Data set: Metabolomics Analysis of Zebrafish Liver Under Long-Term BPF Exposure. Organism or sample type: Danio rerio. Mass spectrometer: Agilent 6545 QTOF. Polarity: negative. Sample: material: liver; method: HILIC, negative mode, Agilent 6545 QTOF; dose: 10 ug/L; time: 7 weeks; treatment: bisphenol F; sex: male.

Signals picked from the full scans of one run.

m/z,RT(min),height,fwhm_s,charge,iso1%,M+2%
499.1,6.09,9.9e2,13,-,-,-
624.1,6.09,4.6e2,14,-,-,-
874.1,6.13,5.4e2,11,-,-,-
999.1,6.14,3.7e2,9,-,-,-
195.0,6.16,1.4e3,6,-,-,-
749.1,6.16,4.7e2,14,-,-,-
381.1,6.16,3.8e2,7,-,-,-
318.1,6.18,2.3e3,8,-,-,-
171.0,6.18,1.6e3,9,-,-,-
143.1,6.23,3.8e2,35,-,-,-
279.1,6.26,1.1e3,9,-,-,-
271.0,6.28,6.1e2,7,-,-,-
298.0,6.29,3.3e3,8,1,14,-
173.0,6.29,4.7e2,33,-,-,-
376.0,6.29,4.0e2,5,-,-,-
173.0,6.33,2.6e3,8,1,13,11
808.1,6.33,1.6e3,8,1,32,-
194.9,6.33,1.3e3,12,-,-,-
116.9,6.33,1.0e3,11,-,-,-
403.6,6.33,8.9e2,8,-,-,-
195.1,6.34,3.5e3,10,-,-,-
154.9,6.34,5.6e2,6,-,-,-
81.0,6.34,4.0e2,76,-,-,-
319.0,6.38,1.7e3,13,1,16,-
154.1,6.39,5.1e3,17,1,9,-
167.0,6.39,4.5e2,11,-,-,-
145.1,6.42,4.4e4,9,1,5,-
291.1,6.42,2.5e3,7,-,-,-
313.1,6.42,1.5e3,9,-,-,-
127.1,6.42,1.3e3,8,-,-,-
128.0,6.42,4.5e2,10,-,-,-
205.0,6.47,7.3e2,10,-,-,-
337.1,6.47,5.8e2,9,-,-,-
277.1,6.51,5.8e2,5,-,-,-
299.1,6.51,3.8e2,5,-,-,-
131.0,6.52,7.4e3,6,1,6,-
113.0,6.52,6.4e2,7,-,-,-
114.0,6.52,4.2e2,6,-,-,-
129.0,6.54,8.9e2,14,-,-,-
305.0,6.54,8.1e2,7,-,-,-
293.2,6.54,4.0e2,25,-,-,-
157.1,6.54,3.8e2,43,-,-,-
173.0,6.56,2.0e3,9,-,-,-
487.2,6.56,4.6e2,5,-,-,-
209.0,6.57,8.3e2,12,-,-,-
87.0,6.57,5.0e2,22,-,-,-
191.0,6.59,2.0e3,14,-,-,-
161.0,6.59,1.3e3,13,-,-,-
664.1,6.59,1.0e3,8,-,-,-
286.1,6.59,3.8e2,7,-,-,-
104.0,6.61,5.3e2,14,-,-,-
424.0,6.62,7.5e2,6,-,-,-
346.1,6.64,1.9e4,8,1,10,2
693.1,6.64,8.0e2,6,-,-,-
266.9,6.64,7.0e2,5,-,-,-
453.1,6.64,4.3e2,5,-,-,-
79.0,6.66,2.0e3,8,-,-,-
458.0,6.66,1.1e3,5,-,-,-
189.0,6.66,8.4e2,6,-,-,-
111.0,6.67,3.4e3,8,-,-,-
418.1,6.67,8.4e2,6,-,-,-
653.1,6.69,1.3e3,6,-,-,-
306.1,6.71,3.4e4,8,1,9,3
258.0,6.71,6.4e2,5,-,-,-
613.2,6.72,5.9e2,6,-,-,-
146.0,6.77,4.7e4,11,1,4,1
293.1,6.77,1.2e3,8,-,-,-
128.0,6.77,1.1e3,11,-,-,-
193.0,6.77,3.9e2,16,-,-,-
102.1,6.79,2.2e3,11,-,-,-
115.1,6.79,5.5e2,67,-,-,-
809.2,6.79,5.5e2,4,-,-,-
315.1,6.79,3.8e2,5,-,-,-
662.1,6.81,4.9e3,9,1,24,-
91.0,6.82,1.9e3,25,-,-,-
488.2,6.82,1.9e3,11,1,26,-
540.1,6.82,1.3e3,9,-,-,-
174.1,6.86,2.3e3,6,-,-,-
214.1,6.86,1.1e3,8,-,-,-
321.1,6.86,9.9e2,7,-,-,-
766.1,6.86,3.6e2,4,-,-,-
131.1,6.87,1.3e3,8,-,-,-
320.0,6.89,5.8e2,11,-,-,-
474.1,6.91,5.9e2,5,-,-,-
174.0,6.92,2.4e3,8,-,-,-
87.0,6.96,3.9e2,33,-,-,-
132.0,6.97,1.9e4,11,-,-,-
88.0,6.97,1.1e3,12,-,-,-
115.1,6.97,4.2e2,27,-,-,-
173.0,7.01,1.8e3,12,-,-,-
244.1,7.02,9.8e2,8,-,-,-
154.1,7.02,9.8e2,11,-,-,-
103.0,7.02,6.6e2,10,-,-,-
154.9,7.02,4.5e2,9,-,-,-
97.0,7.04,1.2e3,9,-,-,-
182.1,7.06,3.9e2,5,-,-,-
293.2,7.06,3.8e2,26,-,-,-
168.0,7.07,1.0e3,10,-,-,-
179.1,7.07,8.8e2,7,-,-,-
162.0,7.07,5.8e2,8,-,-,-
116.9,7.09,9.6e2,35,-,-,-
117.0,7.10,1.5e3,8,-,-,-
209.0,7.10,5.4e2,6,-,-,-
171.0,7.12,1.4e4,7,-,-,-
327.0,7.12,1.8e3,8,-,-,-
79.0,7.12,7.9e2,9,-,-,-
304.0,7.12,4.8e2,4,-,-,-
166.1,7.12,4.7e2,50,-,-,-
343.0,7.14,2.7e3,6,-,-,-
213.0,7.14,6.5e2,6,-,-,-
345.0,7.14,6.4e2,8,-,-,-
83.0,7.14,6.2e2,49,-,-,-
270.9,7.14,4.4e2,5,-,-,-
173.0,7.14,4.4e2,7,-,-,-
423.0,7.15,4.7e2,5,-,-,-
495.0,7.17,6.9e2,5,-,-,-
193.0,7.17,4.3e2,15,-,-,-
85.0,7.17,3.8e2,9,-,-,-
323.0,7.19,2.5e3,8,-,-,-
194.9,7.19,1.3e3,37,-,-,-
147.0,7.20,2.5e3,10,-,-,-
558.1,7.22,2.0e3,8,-,-,-
145.0,7.24,7.9e3,8,1,5,-
101.0,7.24,1.6e3,8,-,-,-
91.0,7.27,1.7e3,5,-,-,-
503.2,7.29,1.8e3,19,-,-,-
341.1,7.30,9.2e2,20,-,-,-
255.2,7.32,7.5e2,589,-,-,-
143.1,7.34,3.7e2,113,-,-,-
606.1,7.35,4.8e3,8,1,20,-
91.0,7.37,1.6e3,4,-,-,-
210.0,7.37,1.1e3,7,-,-,-
347.0,7.39,4.1e3,8,1,11,-
426.0,7.42,6.0e3,10,1,9,-
229.0,7.44,9.4e2,11,-,-,-
504.2,7.44,4.4e2,14,-,-,-
613.1,7.44,4.2e2,5,-,-,-
191.0,7.47,4.2e2,13,-,-,-
399.0,7.47,3.6e2,4,-,-,-
91.0,7.49,1.6e3,7,-,-,-
601.1,7.49,3.9e2,4,-,-,-
333.1,7.50,5.6e2,6,-,-,-
84.0,7.52,5.1e3,519,-,-,-
254.9,7.52,5.1e2,18,-,-,-
194.9,7.54,1.4e3,13,-,-,-
97.0,7.55,5.8e3,15,-,-,-
140.0,7.55,4.7e2,7,-,-,-
79.0,7.57,1.6e3,18,-,-,-
196.9,7.57,7.5e2,13,-,-,-
292.9,7.57,5.9e2,11,-,-,-
71.0,7.57,5.7e2,13,-,-,-
133.0,7.60,5.5e4,13,1,3,4
115.0,7.60,3.0e3,15,-,-,-
231.0,7.60,7.3e2,11,-,-,-
89.0,7.60,4.7e2,18,-,-,-
81.0,7.60,3.8e2,15,-,-,-
207.0,7.62,1.7e3,9,-,-,-
153.0,7.64,2.0e3,9,-,-,-
91.0,7.64,1.8e3,9,-,-,-
196.0,7.64,3.9e2,6,-,-,-
259.0,7.67,1.2e3,13,-,-,-
357.0,7.69,5.0e2,8,-,-,-
252.9,7.73,3.9e2,12,-,-,-
237.0,7.77,5.0e2,16,-,-,-
289.0,7.82,7.7e2,8,-,-,-
565.1,7.85,4.2e3,8,1,18,-
91.0,7.87,1.9e3,4,-,-,-
665.2,7.90,1.5e3,16,1,23,-
163.0,7.92,2.3e3,28,-,-,-
173.0,7.93,6.8e2,15,-,-,-
169.0,7.95,1.3e4,9,1,3,5
362.1,7.95,1.7e3,8,-,-,-
166.1,7.95,3.7e2,50,-,-,-
147.0,7.97,3.6e2,22,-,-,-
149.0,8.03,6.9e2,10,-,-,-
115.1,8.03,4.7e2,147,-,-,-
506.0,8.05,2.0e3,21,1,16,-
119.0,8.05,1.4e3,11,-,-,-
185.0,8.05,1.3e3,9,-,-,-
259.0,8.08,2.2e3,8,-,-,-
357.0,8.12,1.4e3,6,-,-,-
270.9,8.13,1.9e3,11,-,-,-
139.0,8.13,7.2e2,13,-,-,-
196.9,8.15,8.0e2,4,-,-,-
174.9,8.20,2.2e3,15,-,-,-
80.0,8.20,8.9e2,16,-,-,-
252.9,8.22,1.0e3,17,-,-,-
97.0,8.23,4.0e4,15,-,-,-
91.0,8.23,1.6e3,15,-,-,-
143.9,8.23,4.0e2,22,-,-,-
194.9,8.25,2.0e4,9,1,2,8
99.0,8.27,1.3e3,15,-,-,-
264.9,8.28,2.8e3,6,-,-,-
371.5,8.28,7.5e2,8,-,-,-
744.1,8.28,5.2e2,6,-,-,-
176.9,8.28,4.5e2,5,-,-,-
79.0,8.32,1.2e3,9,-,-,-
167.0,8.33,3.1e3,8,-,-,-
91.0,8.33,1.8e3,4,-,-,-
81.0,8.33,3.6e2,31,-,-,-
89.0,8.35,3.1e3,12,-,-,-
245.0,8.35,6.9e2,7,-,-,-
185.0,8.35,3.7e2,4,-,-,-
194.9,8.38,1.5e3,53,-,-,-
116.9,8.40,1.2e3,59,-,-,-
83.0,8.41,6.3e2,22,-,-,-
293.2,8.43,3.9e2,19,-,-,-
173.0,8.45,2.0e3,16,-,-,-
119.0,8.45,1.7e3,42,-,-,-
189.0,8.45,1.2e3,10,-,-,-
154.9,8.45,4.4e2,12,-,-,-
91.0,8.48,1.7e3,21,-,-,-
77.0,8.48,5.1e2,89,-,-,-
175.0,8.48,3.6e2,17,-,-,-
611.1,8.60,1.1e3,8,-,-,-
96.0,8.60,4.6e2,40,-,-,-
305.1,8.61,3.9e2,5,-,-,-
188.9,8.73,3.6e2,11,-,-,-
101.0,8.83,5.2e3,13,-,-,-
91.0,8.86,1.5e3,11,-,-,-
75.0,8.91,4.1e2,7,-,-,-
154.9,8.93,8.4e2,8,-,-,-
236.9,8.93,3.9e2,4,-,-,-
162.9,8.93,3.8e2,6,-,-,-
117.0,8.95,1.6e4,10,-,-,-
73.0,8.95,5.0e3,10,-,-,-
161.0,8.95,4.9e3,11,-,-,-
182.9,8.95,1.5e3,13,-,-,-
91.0,8.95,1.5e3,11,-,-,-
198.9,8.95,1.4e3,7,-,-,-
138.9,8.96,1.7e3,13,-,-,-
220.9,8.96,6.7e2,11,-,-,-
579.0,8.98,5.8e2,8,-,-,-
204.9,9.03,6.4e2,13,-,-,-
145.0,9.04,2.0e3,16,-,-,-
101.0,9.06,1.1e4,14,-,-,-
123.0,9.06,2.0e3,11,-,-,-
188.9,9.06,4.8e2,42,-,-,-
167.0,9.08,1.2e3,11,-,-,-
145.1,9.21,7.1e2,12,-,-,-
143.1,9.21,3.7e2,69,-,-,-
173.1,9.33,6.1e2,9,-,-,-
194.9,9.44,7.2e2,96,-,-,-
320.1,9.44,4.9e2,8,-,-,-
91.0,9.54,1.7e3,28,-,-,-
77.0,9.66,5.0e2,126,-,-,-
154.9,9.92,4.3e2,108,-,-,-
238.9,10.11,3.9e2,7,-,-,-
173.0,10.19,1.9e3,109,-,-,-
104.0,10.54,1.3e3,248,-,-,-
96.0,10.54,5.2e2,245,-,-,-
115.1,10.59,3.9e2,75,-,-,-
97.0,10.84,3.8e2,23,-,-,-
115.1,12.16,4.0e2,100,-,-,-
133.0,12.31,3.7e2,129,-,-,-
283.3,12.94,4.6e2,199,-,-,-
115.1,13.16,3.6e2,32,-,-,-
97.0,13.77,1.4e3,76,-,-,-
191.0,13.85,1.3e3,201,-,-,-
234.9,14.00,3.7e2,57,-,-,-
175.0,14.04,5.5e3,249,-,-,-
156.9,14.86,8.0e2,252,-,-,-
77.0,14.88,3.9e2,23,-,-,-
293.2,15.91,4.5e2,25,-,-,-
337.9,16.01,3.7e3,5,-,-,-
339.9,16.01,1.2e3,5,-,-,-
105.9,16.01,6.1e2,76,-,-,-
249.0,16.02,5.1e4,5,-,-,-
560.9,16.02,1.8e3,5,-,-,-
119.0,16.07,4.0e4,6,-,-,-
966.0,16.07,6.7e3,8,-,-,-
491.0,16.09,3.8e2,34,-,-,-
183.0,16.09,3.6e2,65,-,-,-
196.0,16.48,3.6e2,87,-,-,-
119.0,16.74,1.5e4,7,-,-,-
119.0,16.86,1.4e4,7,-,-,-
119.0,16.98,1.4e4,9,-,-,-
85.0,17.06,3.7e2,27,-,-,-
99.0,17.08,4.8e2,256,-,-,-
119.0,17.13,1.3e4,13,-,-,-
491.0,17.26,3.8e2,154,-,-,-
103.0,17.41,4.4e2,91,-,-,-
119.0,17.43,1.3e4,8,-,-,-
119.0,17.99,1.3e4,37,-,-,-
119.0,18.34,1.3e4,10,-,-,-
196.0,18.38,3.6e2,73,-,-,-
119.0,18.46,1.2e4,6,-,-,-
119.0,18.64,1.2e4,9,-,-,-
119.0,18.79,1.2e4,8,-,-,-
119.0,19.06,1.2e4,8,-,-,-
119.0,19.29,1.2e4,15,-,-,-
103.0,19.38,4.3e2,77,-,-,-
119.0,19.43,1.2e4,6,-,-,-
119.0,19.50,1.2e4,4,-,-,-
119.0,19.55,1.2e4,10,-,-,-
119.0,19.73,1.2e4,16,-,-,-
246.0,19.85,3.7e2,52,-,-,-
119.0,19.98,1.2e4,8,-,-,-
119.0,20.11,1.2e4,19,-,-,-
95.0,20.43,3.8e2,17,-,-,-
119.0,20.51,1.2e4,10,-,-,-
103.0,21.00,4.0e2,173,-,-,-
119.0,21.40,1.2e4,14,-,-,-
119.0,21.61,1.2e4,4,-,-,-
119.0,21.73,1.1e4,8,-,-,-
119.0,21.90,1.2e4,9,-,-,-
119.0,22.06,1.1e4,12,-,-,-
119.0,22.33,1.2e4,11,-,-,-
119.0,22.58,1.2e4,12,-,-,-
491.0,22.58,3.9e2,74,-,-,-
119.0,22.72,1.2e4,15,-,-,-
85.0,22.98,3.9e2,16,-,-,-
119.0,23.00,1.1e4,11,-,-,-
119.0,23.07,1.1e4,5,-,-,-
119.0,23.20,1.1e4,12,-,-,-
103.0,23.23,3.6e2,36,-,-,-
119.0,23.35,1.1e4,8,-,-,-
119.0,23.55,1.1e4,8,-,-,-
196.0,23.58,3.6e2,5,-,-,-
119.0,23.82,1.1e4,12,-,-,-
